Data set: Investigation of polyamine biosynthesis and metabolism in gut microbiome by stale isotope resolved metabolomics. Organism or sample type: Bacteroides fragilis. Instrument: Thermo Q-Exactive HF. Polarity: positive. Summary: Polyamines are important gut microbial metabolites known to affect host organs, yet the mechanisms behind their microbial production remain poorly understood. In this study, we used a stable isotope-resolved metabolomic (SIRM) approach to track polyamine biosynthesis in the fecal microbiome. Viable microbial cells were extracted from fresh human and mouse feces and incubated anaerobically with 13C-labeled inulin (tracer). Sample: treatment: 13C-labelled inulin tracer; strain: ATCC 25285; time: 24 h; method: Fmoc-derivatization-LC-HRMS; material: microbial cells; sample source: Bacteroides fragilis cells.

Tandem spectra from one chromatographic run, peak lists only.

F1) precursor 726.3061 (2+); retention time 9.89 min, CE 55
M/Z | Intensity
---: | ---:
179.0858 | 100
178.0779 | 49
273.0436 | 18
253.0538 | 17
241.0538 | 17
189.0437 | 16
271.0644 | 15
180.0891 | 12
410.1283 | 8
207.0543 | 6
255.0330 | 6
259.0640 | 4
291.0535 | 4
349.1117 | 3
392.1173 | 3
171.0329 | 3
296.0599 | 3
367.1215 | 3
206.0698 | 3
337.1108 | 3
304.8631 | 3
212.0598 | 2

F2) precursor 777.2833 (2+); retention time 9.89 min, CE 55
M/Z | Intensity
---: | ---:
179.0859 | 100
178.0779 | 54
120.0811 | 26
273.0436 | 17
241.0536 | 17
180.0892 | 16
177.0225 | 15
253.0539 | 11
271.0643 | 10
220.0284 | 10
266.0339 | 9
222.0440 | 7
255.0330 | 7
248.0233 | 6
189.0436 | 6
195.0331 | 5
259.0645 | 5
223.0280 | 4
426.1021 | 4
176.0386 | 4
291.0545 | 4
202.0180 | 3

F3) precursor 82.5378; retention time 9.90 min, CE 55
M/Z | Intensity
---: | ---:
56.9656 | 100
55.0551 | 54
71.0298 | 40
56.0504 | 12
79.0187 | 11
80.0585 | 7
80.0352 | 7
53.0395 | 6
55.8946 | 6

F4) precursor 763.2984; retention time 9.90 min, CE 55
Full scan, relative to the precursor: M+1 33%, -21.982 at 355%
M/Z | Intensity
---: | ---:
179.0859 | 100
178.0778 | 54
165.0701 | 19
180.0893 | 17
273.0435 | 12
241.0535 | 10
120.0810 | 9
241.0157 | 8
166.0726 | 8
239.0156 | 7
189.0434 | 5
268.9898 | 5
56.9655 | 5
269.0259 | 4
253.0536 | 4
271.0647 | 4
70.0659 | 4
240.0178 | 4
86.0970 | 3
255.0870 | 3
255.0336 | 3
207.0547 | 3

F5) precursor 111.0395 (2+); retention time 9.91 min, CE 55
M/Z | Intensity
---: | ---:
69.0343 | 100
69.0706 | 35
55.0187 | 29
203.0495 | 26
96.5314 | 18
84.0815 | 16
70.9425 | 13
203.0376 | 11
55.0551 | 11
68.9978 | 10
53.0031 | 9
67.0550 | 9
83.0497 | 8
70.2380 | 7
69.4491 | 7
63.2424 | 7
65.6852 | 7
187.7579 | 7
105.5368 | 6
92.4263 | 6
60.1051 | 6
93.0707 | 6

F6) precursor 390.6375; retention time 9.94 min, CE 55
M/Z | Intensity
---: | ---:
178.0779 | 100
179.0861 | 97
273.0436 | 22
241.0537 | 18
56.9656 | 15
180.0892 | 15
189.0436 | 10
255.0328 | 8
177.0224 | 7
259.0641 | 5
291.0538 | 5
253.0538 | 5
222.0434 | 4
271.0643 | 4
223.0435 | 4
207.0544 | 4
242.0571 | 4
220.0284 | 3
149.0237 | 3
195.0330 | 3
274.0472 | 3
178.0540 | 3

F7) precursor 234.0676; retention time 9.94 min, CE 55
M/Z | Intensity
---: | ---:
179.0860 | 100
178.0779 | 98
222.0439 | 69
204.0334 | 27
56.9656 | 25
180.0892 | 13
223.0472 | 7
227.0495 | 5
165.0702 | 5
177.0224 | 3
186.0230 | 3
203.9777 | 2
234.0677 | 2

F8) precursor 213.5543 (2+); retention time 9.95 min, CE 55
M/Z | Intensity
---: | ---:
179.0861 | 100
178.0779 | 95
222.0440 | 79
204.0337 | 29
56.9656 | 21
180.0892 | 15
240.0545 | 13
202.8481 | 12
223.0475 | 8
245.0602 | 7
304.8646 | 6
227.0495 | 4
177.0223 | 3
186.0233 | 3
177.0701 | 3
70.0659 | 2
69.3943 | 2
107.2767 | 2
65.9375 | 2
95.3332 | 2
140.0056 | 2
208.0633 | 2

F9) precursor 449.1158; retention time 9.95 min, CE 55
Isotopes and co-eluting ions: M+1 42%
M/Z | Intensity
---: | ---:
179.0858 | 100
165.0701 | 50
178.0780 | 39
239.0159 | 13
268.9901 | 10
180.0892 | 7
202.8131 | 6
166.0792 | 5
269.0260 | 5
271.0055 | 4
255.0106 | 4
287.0005 | 3
81.0706 | 3
210.1859 | 2
223.0206 | 2
181.0651 | 2
264.0112 | 2
69.0707 | 2

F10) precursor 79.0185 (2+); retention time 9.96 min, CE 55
M/Z | Intensity
---: | ---:
95.0498 | 100
105.0452 | 34
53.0395 | 26
56.9657 | 25
79.0218 | 20
63.9986 | 18
124.5363 | 16
77.0393 | 16
68.4432 | 16
53.0031 | 15
62.2457 | 14
55.9698 | 13
74.3103 | 13
84.4998 | 13
119.3536 | 13
65.7559 | 12
75.8911 | 12
121.9769 | 12
50.3204 | 11
52.4572 | 11

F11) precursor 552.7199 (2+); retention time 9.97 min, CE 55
M/Z | Intensity
---: | ---:
179.0858 | 100
127.0215 | 49
178.0779 | 37
180.0892 | 15
121.0652 | 8
189.0436 | 6
241.0535 | 6
273.0433 | 5
271.0639 | 5
253.0539 | 4
207.0544 | 4
255.0332 | 2
224.0809 | 2
204.0184 | 2

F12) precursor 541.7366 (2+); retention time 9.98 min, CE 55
M/Z | Intensity
---: | ---:
179.0858 | 100
178.0779 | 38
180.0891 | 15
86.0971 | 9
280.0820 | 6
255.0869 | 6
191.0768 | 4
120.0812 | 3
215.0880 | 3
241.0535 | 3
273.0438 | 3
165.0701 | 3
172.0820 | 3
173.0661 | 3
224.0770 | 2
242.0874 | 2

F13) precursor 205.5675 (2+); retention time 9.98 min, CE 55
M/Z | Intensity
---: | ---:
179.0860 | 100
178.0779 | 59
146.0602 | 46
56.9656 | 38
118.0655 | 20
180.0891 | 16
149.0237 | 15
144.0811 | 11
188.0709 | 10
188.0597 | 9
160.0648 | 6
132.0810 | 6
165.0701 | 6
158.0491 | 6
304.8669 | 5
170.0493 | 5
147.0632 | 5
241.0163 | 4
176.0600 | 4
170.0603 | 4
159.0920 | 3
177.0703 | 3

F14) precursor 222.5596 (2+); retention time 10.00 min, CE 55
M/Z | Intensity
---: | ---:
225.0431 | 100
165.0700 | 34
227.0223 | 34
56.9656 | 21
179.0860 | 15
135.0443 | 12
58.0660 | 11
91.0547 | 10
119.0495 | 10
178.0778 | 9
163.0390 | 8
118.0414 | 4
209.0121 | 3
91.0580 | 3
167.0001 | 3
145.0652 | 3
72.9379 | 3
149.0237 | 2
107.0496 | 2
273.0429 | 2
176.0595 | 2
180.0889 | 2

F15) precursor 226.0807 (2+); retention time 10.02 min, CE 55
M/Z | Intensity
---: | ---:
179.0860 | 100
204.3617 | 60
178.0780 | 50
304.8761 | 43
222.0438 | 32
56.9656 | 30
241.0150 | 25
80.9726 | 17
88.5380 | 17
61.0470 | 16
74.3545 | 16
68.5647 | 16
63.8106 | 16
180.0883 | 16
181.0651 | 15
165.1550 | 15
80.2343 | 15
335.5303 | 15
230.8972 | 15
88.6796 | 15
136.0727 | 15
314.2694 | 15

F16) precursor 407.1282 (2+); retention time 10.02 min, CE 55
M/Z | Intensity
---: | ---:
179.0858 | 100
178.0779 | 53
165.0700 | 47
239.0154 | 18
268.9900 | 12
180.0891 | 11
273.0431 | 8
177.0225 | 8
269.0258 | 7
56.9656 | 7
241.0535 | 7
304.8673 | 7
222.0440 | 6
271.0055 | 5
220.0282 | 5
195.0333 | 4
166.0779 | 4
287.0004 | 4
178.0543 | 3
271.0638 | 3
255.0103 | 3
223.0205 | 3

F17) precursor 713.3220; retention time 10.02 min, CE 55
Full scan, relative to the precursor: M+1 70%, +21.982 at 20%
M/Z | Intensity
---: | ---:
179.0858 | 100
178.0779 | 45
121.0651 | 30
180.0892 | 12
304.8703 | 10
86.0971 | 4
93.0705 | 3

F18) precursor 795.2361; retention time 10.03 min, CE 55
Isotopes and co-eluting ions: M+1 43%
M/Z | Intensity
---: | ---:
179.0859 | 100
165.0701 | 90
178.0779 | 56
239.0156 | 40
269.0260 | 27
268.9900 | 25
120.0812 | 18
166.0788 | 14
180.0891 | 12
255.0103 | 10
287.0002 | 10
273.0436 | 9
177.0226 | 9
271.0051 | 9
241.0536 | 9
56.9656 | 7
264.0110 | 7
223.0197 | 6
181.0650 | 6
292.0417 | 5
195.0329 | 5
294.0216 | 4

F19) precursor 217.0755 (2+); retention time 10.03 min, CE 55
M/Z | Intensity
---: | ---:
179.0858 | 100
178.0779 | 56
56.9656 | 37
180.0891 | 15
188.0596 | 11
160.0646 | 8
170.0490 | 7
158.0490 | 7
206.0702 | 4
224.0809 | 3
176.0594 | 2
203.6980 | 2
142.0543 | 2

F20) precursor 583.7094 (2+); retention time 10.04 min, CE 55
M/Z | Intensity
---: | ---:
179.0858 | 100
178.0779 | 54
273.0435 | 17
241.0536 | 16
120.0811 | 16
180.0891 | 10
253.0539 | 10
177.0224 | 10
271.0643 | 10
220.0284 | 7
189.0435 | 7
266.0335 | 7
222.0438 | 5
255.0329 | 5
259.0646 | 4
195.0331 | 4
248.0233 | 3
207.0538 | 3
291.0552 | 2
86.0969 | 2
223.0426 | 2
274.0475 | 2

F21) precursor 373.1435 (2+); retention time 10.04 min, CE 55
M/Z | Intensity
---: | ---:
179.0858 | 100
178.0779 | 58
273.0436 | 14
241.0537 | 13
180.0890 | 13
189.0435 | 11
271.0643 | 8
253.0538 | 7
207.0544 | 7
255.0332 | 5
56.9656 | 5
304.8777 | 4
206.0697 | 4
224.0806 | 4
202.1525 | 3
259.0648 | 3
202.1646 | 3
291.0550 | 2
160.0648 | 2

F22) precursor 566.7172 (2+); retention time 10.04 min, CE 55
M/Z | Intensity
---: | ---:
179.0858 | 100
178.0779 | 50
273.0436 | 18
241.0537 | 16
180.0890 | 12
271.0643 | 12
189.0436 | 12
253.0538 | 11
120.0811 | 7
259.0646 | 6
207.0543 | 6
86.0970 | 5
255.0332 | 5
177.0226 | 4
220.0284 | 4
291.0538 | 4
410.1264 | 3
266.0340 | 3
222.0439 | 3
223.0440 | 3
202.2986 | 3
304.8738 | 2

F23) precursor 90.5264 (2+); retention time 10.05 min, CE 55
M/Z | Intensity
---: | ---:
72.0451 | 100
113.9641 | 28
87.0047 | 11
115.9645 | 9
65.0394 | 8
131.9745 | 7
72.9378 | 5
56.9656 | 4
88.0048 | 4
97.0101 | 3
84.6142 | 2
68.9529 | 2
73.0487 | 2
142.5039 | 2
161.2095 | 2
63.2480 | 2
66.4520 | 2
74.4101 | 2
59.1174 | 2

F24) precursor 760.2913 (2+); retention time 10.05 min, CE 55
M/Z | Intensity
---: | ---:
179.0858 | 100
178.0779 | 51
273.0435 | 17
120.0811 | 14
241.0536 | 14
180.0891 | 13
165.0701 | 12
253.0538 | 11
269.0260 | 11
271.0643 | 10
189.0436 | 8
177.0225 | 7
239.0155 | 7
220.0284 | 6
268.9903 | 6
255.0328 | 5
266.0338 | 5
259.0645 | 4
222.0440 | 4
248.0233 | 4
166.0779 | 4
291.0542 | 4

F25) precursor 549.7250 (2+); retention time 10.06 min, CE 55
M/Z | Intensity
---: | ---:
179.0858 | 100
178.0780 | 42
189.0437 | 18
273.0436 | 17
241.0539 | 15
271.0645 | 15
253.0538 | 13
180.0892 | 13
207.0543 | 8
86.0971 | 8
255.0332 | 6
259.0647 | 5
410.1281 | 4
291.0544 | 3
224.0806 | 3
304.8716 | 3
349.1111 | 3
206.0702 | 3
171.0331 | 3
272.0680 | 2
223.0434 | 2

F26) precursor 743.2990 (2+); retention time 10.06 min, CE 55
M/Z | Intensity
---: | ---:
179.0859 | 100
178.0779 | 48
273.0436 | 18
189.0437 | 16
241.0537 | 15
180.0892 | 15
253.0538 | 15
271.0644 | 14
120.0811 | 8
207.0542 | 7
259.0645 | 6
410.1278 | 6
255.0330 | 5
177.0225 | 4
291.0540 | 4
220.0282 | 3
349.1115 | 3
223.0438 | 3
266.0341 | 2
274.0469 | 2
296.0594 | 2
392.1176 | 2

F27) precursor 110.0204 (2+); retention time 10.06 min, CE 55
M/Z | Intensity
---: | ---:
202.4270 | 100
68.9529 | 66
105.0038 | 61
67.0550 | 43
100.0248 | 28
86.9936 | 27
113.9643 | 19
92.0502 | 19
96.5316 | 17
69.0707 | 16
68.5685 | 15
81.0705 | 15
80.9018 | 14
133.3635 | 14
71.3006 | 13
74.3010 | 13
79.0549 | 13
72.7832 | 13
57.9510 | 12
159.6285 | 12
55.0552 | 12
50.5800 | 11

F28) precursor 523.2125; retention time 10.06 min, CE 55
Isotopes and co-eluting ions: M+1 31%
M/Z | Intensity
---: | ---:
273.0435 | 100
241.0537 | 88
189.0437 | 75
56.9656 | 40
253.0537 | 38
271.0643 | 36
255.0331 | 35
207.0542 | 34
179.0859 | 33
259.0644 | 30
291.0542 | 21
178.0779 | 19
171.0330 | 14
264.0697 | 12
212.0597 | 12
296.0594 | 10
271.0284 | 10
223.0429 | 10
206.0702 | 8
160.0647 | 8
188.0596 | 8
224.0806 | 7

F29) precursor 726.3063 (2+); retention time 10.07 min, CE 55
M/Z | Intensity
---: | ---:
179.0859 | 100
178.0780 | 48
189.0437 | 17
273.0436 | 16
241.0538 | 16
271.0644 | 15
253.0539 | 14
180.0891 | 12
207.0544 | 8
410.1280 | 7
259.0644 | 5
291.0538 | 4
255.0332 | 4
349.1113 | 3
392.1172 | 3
337.1119 | 3
296.0602 | 3
294.0807 | 3
212.0598 | 2
171.0330 | 2
367.1223 | 2
206.0702 | 2

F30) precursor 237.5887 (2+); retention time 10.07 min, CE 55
M/Z | Intensity
---: | ---:
179.0857 | 100
178.0779 | 33
56.9656 | 24
180.0890 | 15
188.0596 | 12
160.0646 | 9
158.0490 | 7
170.0490 | 7
206.0702 | 5
224.0807 | 3
142.0542 | 2

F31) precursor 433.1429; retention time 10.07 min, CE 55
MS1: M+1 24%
M/Z | Intensity
---: | ---:
273.0435 | 100
241.0537 | 96
179.0859 | 71
189.0436 | 69
56.9656 | 46
207.0541 | 35
255.0330 | 33
178.0777 | 33
259.0643 | 29
253.0541 | 27
271.0644 | 25
291.0543 | 21
212.0598 | 15
296.0598 | 14
264.0700 | 12
271.0281 | 11
223.0436 | 11
180.0892 | 10
171.0332 | 9
128.9861 | 5
274.0463 | 5
242.0566 | 5

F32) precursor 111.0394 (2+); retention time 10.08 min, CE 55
M/Z | Intensity
---: | ---:
69.0342 | 100
70.9424 | 44
105.5366 | 39
69.0707 | 35
96.5314 | 33
68.0503 | 27
88.9529 | 25
55.0187 | 24
78.9951 | 21
68.9980 | 19
92.0501 | 19
65.4663 | 19
108.0393 | 19
65.4975 | 18
65.4866 | 18
70.0659 | 18
65.5506 | 18
211.0173 | 17
65.5701 | 17
202.3520 | 16
84.0814 | 16
86.9858 | 15

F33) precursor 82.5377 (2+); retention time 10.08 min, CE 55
M/Z | Intensity
---: | ---:
56.9656 | 100
71.0299 | 36
55.0551 | 25
67.5106 | 17
100.0249 | 12
82.5377 | 10
80.0351 | 9
58.5054 | 8
76.5160 | 7
79.0186 | 7
88.0240 | 5
84.3337 | 4
71.1265 | 4
71.0848 | 4
68.2092 | 4
65.5618 | 4
68.1874 | 4
68.6802 | 4
68.2074 | 4
65.5807 | 4
51.4275 | 4
84.2470 | 4

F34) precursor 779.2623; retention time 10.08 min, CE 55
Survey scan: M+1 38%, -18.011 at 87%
M/Z | Intensity
---: | ---:
273.0435 | 100
241.0536 | 90
179.0858 | 58
56.9656 | 41
177.0224 | 39
189.0436 | 38
178.0779 | 38
253.0537 | 37
255.0330 | 32
271.0641 | 30
259.0645 | 28
195.0331 | 20
220.0281 | 20
291.0542 | 20
207.0541 | 17
264.0696 | 13
180.0891 | 12
223.0426 | 11
296.0598 | 10
266.0340 | 9
202.1937 | 9
120.0811 | 9

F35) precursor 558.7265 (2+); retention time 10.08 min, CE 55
M/Z | Intensity
---: | ---:
179.0858 | 100
178.0779 | 42
180.0890 | 11
273.0436 | 11
241.0535 | 9
120.0810 | 9
189.0438 | 8
280.0823 | 7
86.0971 | 7
274.0466 | 6
253.0536 | 5
255.0869 | 4
271.0647 | 4
202.9040 | 4
242.0572 | 4
272.0674 | 4
165.0699 | 3
259.0644 | 3
304.8712 | 3
177.0224 | 3
254.0574 | 3
255.0332 | 3

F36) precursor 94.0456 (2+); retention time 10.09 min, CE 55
M/Z | Intensity
---: | ---:
91.0549 | 100
148.9689 | 99
91.0018 | 71
121.9584 | 66
130.9586 | 65
67.0551 | 54
105.0453 | 45
171.9852 | 39
53.0395 | 34
150.9658 | 31
71.0298 | 30
102.5096 | 25
92.4391 | 25
74.2308 | 22
132.9555 | 21
68.4029 | 20
65.7977 | 19
108.3339 | 19
75.2400 | 18
68.4743 | 17
148.7175 | 17
71.2794 | 17

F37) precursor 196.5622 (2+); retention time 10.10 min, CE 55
M/Z | Intensity
---: | ---:
179.0859 | 100
178.0780 | 78
153.0701 | 50
56.9656 | 47
105.0340 | 30
152.0622 | 16
119.0495 | 14
180.0892 | 14
168.0891 | 9
188.0593 | 7
160.0649 | 6
158.0492 | 6
169.0651 | 5
141.0699 | 5
170.0491 | 4
95.0496 | 4
204.4877 | 4
304.8679 | 3
95.0861 | 3
57.0707 | 2
176.0600 | 2
181.0649 | 2

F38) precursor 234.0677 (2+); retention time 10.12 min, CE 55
M/Z | Intensity
---: | ---:
179.0859 | 100
222.0440 | 71
178.0779 | 63
204.0335 | 27
180.0891 | 17
56.9656 | 16
240.0545 | 10
245.0599 | 8
223.0475 | 6
227.0492 | 4
186.0227 | 3
203.2531 | 3
205.0373 | 2
177.0225 | 2
165.0704 | 2

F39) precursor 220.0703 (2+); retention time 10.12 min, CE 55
M/Z | Intensity
---: | ---:
179.0861 | 100
192.0335 | 69
178.0780 | 67
210.0440 | 28
180.0892 | 19
194.0492 | 9
91.0548 | 9
203.1431 | 9
60.9585 | 8
183.0332 | 5
56.9657 | 5
93.0705 | 5
121.1016 | 5
193.0370 | 5
233.0602 | 4
174.0247 | 4
212.0594 | 4
192.9951 | 4
201.0437 | 4
204.2756 | 3
135.1172 | 3
133.1015 | 3

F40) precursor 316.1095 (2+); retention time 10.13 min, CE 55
M/Z | Intensity
---: | ---:
179.0861 | 100
178.0781 | 59
180.0895 | 11
57.0708 | 9
206.0704 | 8
121.0653 | 7
189.0439 | 7
241.0546 | 7
273.0435 | 6
165.0703 | 5
123.1171 | 5
133.0652 | 5
224.0809 | 5
56.9657 | 5
93.0706 | 4
160.0650 | 4
57.0344 | 4
95.0860 | 4
70.0659 | 4
205.1015 | 4
285.9423 | 3
65.6801 | 3

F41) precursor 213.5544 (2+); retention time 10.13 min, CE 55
M/Z | Intensity
---: | ---:
178.0780 | 100
179.0861 | 99
222.0441 | 82
56.9656 | 29
204.0335 | 28
180.0893 | 15
240.0541 | 13
223.0472 | 9
245.0606 | 6
304.8754 | 6
203.9602 | 4
84.9603 | 4
227.0493 | 4
177.0226 | 3
203.9713 | 3
186.0235 | 3
205.0373 | 3
74.4045 | 3
290.5714 | 2
149.0702 | 2
80.9316 | 2
177.0706 | 2

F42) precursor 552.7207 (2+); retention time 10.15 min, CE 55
M/Z | Intensity
---: | ---:
179.0858 | 100
178.0779 | 37
180.0891 | 17
121.0651 | 15
127.0215 | 12
273.0436 | 9
189.0435 | 9
241.0535 | 8
253.0535 | 8
271.0642 | 5
207.0543 | 3
204.0186 | 3
274.0469 | 2
291.0537 | 2
255.0328 | 2
206.0705 | 2
86.0970 | 2
259.0654 | 2
186.0076 | 2

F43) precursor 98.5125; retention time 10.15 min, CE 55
M/Z | Intensity
---: | ---:
56.9657 | 100
72.9379 | 14
57.9356 | 12
70.0659 | 11
56.9432 | 8
65.9888 | 7

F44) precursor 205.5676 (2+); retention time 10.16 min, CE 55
M/Z | Intensity
---: | ---:
179.0861 | 100
178.0780 | 71
56.9656 | 45
146.0603 | 38
149.0236 | 27
180.0893 | 18
118.0656 | 14
188.0707 | 10
113.9642 | 9
160.0646 | 8
165.0704 | 7
144.0809 | 7
158.0494 | 7
203.2348 | 6
188.0598 | 6
131.9744 | 5
72.9379 | 5
121.0285 | 4
132.0809 | 4
304.8806 | 4
147.0637 | 4
241.0161 | 4

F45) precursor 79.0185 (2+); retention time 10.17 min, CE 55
M/Z | Intensity
---: | ---:
95.0496 | 100
56.9657 | 56
79.0219 | 45
76.5159 | 38
90.9482 | 35
126.6995 | 30
77.2344 | 29
65.4743 | 27
77.2754 | 27
65.5888 | 26
53.7386 | 26
107.3354 | 25
63.9984 | 25
141.7262 | 25
68.2697 | 25
64.7046 | 24
120.9366 | 24
53.0395 | 24
113.3629 | 24
65.7137 | 24
72.9378 | 24
77.2271 | 23

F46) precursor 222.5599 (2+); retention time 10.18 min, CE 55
M/Z | Intensity
---: | ---:
225.0431 | 100
227.0224 | 38
179.0861 | 37
178.0781 | 28
165.0701 | 26
56.9657 | 22
91.0548 | 14
135.0442 | 12
119.0495 | 8
167.0004 | 8
58.0660 | 8
163.0393 | 7
209.0117 | 7
180.0893 | 7
176.0225 | 4
149.0236 | 4
92.0581 | 4
72.9379 | 4
153.0550 | 4
65.6685 | 3
93.0706 | 3
126.3701 | 3

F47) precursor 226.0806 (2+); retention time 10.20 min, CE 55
M/Z | Intensity
---: | ---:
179.0859 | 100
178.0775 | 47
204.3645 | 36
180.0891 | 35
56.9656 | 26
304.8784 | 21
165.0700 | 19
241.0161 | 16
204.3530 | 14
222.0442 | 14
67.0550 | 12
71.2136 | 11
304.8611 | 10
71.3341 | 10
71.3972 | 10
68.3741 | 10
239.0161 | 10
65.7751 | 10
74.3099 | 9
71.3399 | 9
88.2466 | 9
71.1928 | 9

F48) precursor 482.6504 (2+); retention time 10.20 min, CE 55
M/Z | Intensity
---: | ---:
179.0859 | 100
178.0779 | 56
272.0918 | 14
180.0890 | 13
228.1020 | 13
226.0865 | 8
165.0699 | 6
295.1450 | 4
246.1125 | 4
211.0757 | 4
229.0865 | 3
290.1029 | 3
244.0972 | 3
244.1331 | 2

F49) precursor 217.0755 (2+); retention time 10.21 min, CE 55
M/Z | Intensity
---: | ---:
179.0858 | 100
178.0779 | 55
56.9656 | 36
180.0891 | 16
188.0596 | 11
160.0646 | 8
158.0489 | 7
170.0488 | 5
202.7093 | 3
142.0541 | 3
206.0704 | 3
140.0386 | 3
144.0811 | 3
224.0813 | 2

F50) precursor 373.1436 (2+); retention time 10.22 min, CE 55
M/Z | Intensity
---: | ---:
179.0859 | 100
178.0779 | 64
180.0892 | 16
273.0435 | 14
189.0436 | 12
241.0536 | 11
271.0643 | 9
207.0542 | 8
253.0536 | 8
56.9656 | 6
259.0643 | 5
255.0329 | 5
224.0811 | 4
206.0703 | 4
291.0547 | 3
160.0650 | 2
158.0493 | 2

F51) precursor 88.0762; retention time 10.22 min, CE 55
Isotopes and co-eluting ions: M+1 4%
M/Z | Intensity
---: | ---:
88.0763 | 100
70.0659 | 1
65.9383 | 1

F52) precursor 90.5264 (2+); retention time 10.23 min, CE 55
M/Z | Intensity
---: | ---:
113.9641 | 100
72.0451 | 95
87.0047 | 42
115.9645 | 40
72.9379 | 33
131.9745 | 26
56.9658 | 19
65.0394 | 15
152.0802 | 15
74.5371 | 13
98.5127 | 13
74.4077 | 13
74.4658 | 13
116.9723 | 13
65.9118 | 12
68.5910 | 12
51.8971 | 12
142.7733 | 12
147.0903 | 12
57.4418 | 12
160.1055 | 11
97.3137 | 11

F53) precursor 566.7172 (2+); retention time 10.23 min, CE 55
M/Z | Intensity
---: | ---:
179.0858 | 100
178.0779 | 48
180.0891 | 14
273.0435 | 12
241.0537 | 10
189.0438 | 10
253.0540 | 10
271.0641 | 9
304.8660 | 6
120.0811 | 6
86.0971 | 5
255.0330 | 4
259.0645 | 4
207.0542 | 4
177.0224 | 3
220.0278 | 3
222.0439 | 2
291.0550 | 2
266.0335 | 2

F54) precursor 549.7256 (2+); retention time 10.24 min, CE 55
M/Z | Intensity
---: | ---:
179.0860 | 100
178.0780 | 49
189.0439 | 15
273.0436 | 15
180.0893 | 15
241.0538 | 13
271.0645 | 11
253.0539 | 11
86.0971 | 7
304.8802 | 5
259.0646 | 5
207.0542 | 5
410.1288 | 3
255.0332 | 3
224.0810 | 3
291.0547 | 3
206.0705 | 3
296.0600 | 3
171.0335 | 2
242.0573 | 2
392.1178 | 2

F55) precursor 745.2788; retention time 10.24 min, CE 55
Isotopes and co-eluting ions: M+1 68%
M/Z | Intensity
---: | ---:
273.0435 | 100
241.0537 | 77
179.0859 | 67
189.0437 | 64
178.0779 | 44
271.0643 | 38
253.0537 | 37
56.9656 | 37
207.0542 | 35
255.0332 | 32
259.0643 | 29
291.0543 | 24
70.0659 | 16
212.0593 | 14
264.0691 | 14
296.0598 | 12
223.0430 | 9
171.0331 | 9
180.0893 | 9
271.0285 | 9
294.0813 | 7
274.0482 | 6

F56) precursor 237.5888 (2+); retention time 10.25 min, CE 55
M/Z | Intensity
---: | ---:
179.0858 | 100
178.0779 | 40
56.9656 | 31
180.0890 | 15
188.0596 | 11
160.0647 | 9
158.0490 | 7
170.0490 | 6
206.0702 | 4
224.0808 | 3
142.0542 | 2
140.0384 | 2
211.0756 | 2

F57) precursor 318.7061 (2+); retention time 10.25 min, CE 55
M/Z | Intensity
---: | ---:
179.0860 | 100
178.0782 | 59
56.9657 | 36
81.0706 | 35
95.0862 | 28
69.0706 | 19
109.1017 | 15
219.1749 | 13
97.9919 | 12
67.0551 | 12
180.0890 | 12
93.0705 | 11
84.0816 | 10
121.1018 | 9
131.0860 | 9
68.3223 | 9
77.3039 | 9
494.1344 | 8
79.0549 | 8
89.0286 | 8
65.6584 | 8
253.4297 | 8

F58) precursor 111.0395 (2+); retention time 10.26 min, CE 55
M/Z | Intensity
---: | ---:
105.5365 | 100
70.9427 | 96
96.5313 | 91
69.0706 | 87
69.0342 | 74
211.0127 | 68
55.0551 | 61
160.4980 | 45
70.2188 | 44
67.4738 | 44
67.5143 | 44
115.9639 | 43
81.3139 | 42
57.6283 | 42
79.7207 | 42
64.8920 | 41
67.4777 | 41
92.1630 | 41
182.8700 | 40
158.7285 | 40
105.0036 | 40
56.1001 | 39

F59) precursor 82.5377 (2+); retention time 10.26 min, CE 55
M/Z | Intensity
---: | ---:
56.9656 | 100
71.0298 | 33
56.0504 | 22
55.0551 | 20
67.5107 | 17
100.0248 | 14
58.5054 | 7
76.5157 | 7
65.0143 | 5
70.4124 | 5
70.3959 | 4
126.5738 | 4
64.9996 | 4
73.4848 | 4
87.3019 | 4
97.1311 | 4
130.6068 | 4
79.8034 | 4
91.4210 | 4
64.9850 | 4
78.6424 | 4
112.0704 | 4

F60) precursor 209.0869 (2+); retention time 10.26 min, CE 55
M/Z | Intensity
---: | ---:
179.0859 | 100
181.0650 | 69
178.0779 | 64
120.0811 | 36
153.0701 | 21
172.0820 | 18
160.0819 | 15
172.0283 | 11
142.0716 | 11
56.9656 | 10
180.0891 | 10
154.0178 | 8
182.0687 | 5
190.0388 | 4
204.0501 | 4
103.0549 | 4
304.8705 | 4
195.0983 | 4
152.0625 | 4
196.0757 | 3
107.0496 | 3
165.0703 | 3

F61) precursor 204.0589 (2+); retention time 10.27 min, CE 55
M/Z | Intensity
---: | ---:
179.0859 | 100
178.0779 | 70
56.9656 | 40
273.0434 | 36
89.0426 | 29
241.0537 | 29
146.0603 | 28
149.0237 | 20
180.0892 | 19
259.0644 | 12
291.0537 | 10
113.9641 | 10
165.0702 | 10
255.0330 | 9
160.0284 | 9
118.0655 | 8
222.0442 | 8
188.0708 | 8
61.0115 | 7
90.9483 | 6
132.0810 | 6
159.0919 | 6

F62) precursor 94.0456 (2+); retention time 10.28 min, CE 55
M/Z | Intensity
---: | ---:
148.9690 | 100
91.0548 | 61
121.9582 | 57
130.9586 | 52
67.0551 | 51
71.0298 | 50
150.9660 | 40
53.0395 | 33
91.0015 | 31
105.0451 | 30
123.9551 | 22
68.2407 | 19
80.7005 | 18
88.2040 | 17
102.5098 | 17
171.9855 | 16
68.3007 | 16
82.5378 | 16
65.7095 | 16
74.1312 | 15
60.5203 | 14
88.0629 | 14

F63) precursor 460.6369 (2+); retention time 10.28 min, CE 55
M/Z | Intensity
---: | ---:
179.0860 | 100
178.0780 | 55
180.0893 | 15
228.1022 | 13
272.0920 | 12
226.0866 | 7
202.4541 | 6
304.8713 | 5
246.1136 | 5
119.0860 | 5
295.1448 | 4
290.1031 | 3
211.0756 | 3
229.0867 | 3
165.0702 | 2
295.1082 | 2
202.4429 | 2
270.1135 | 2
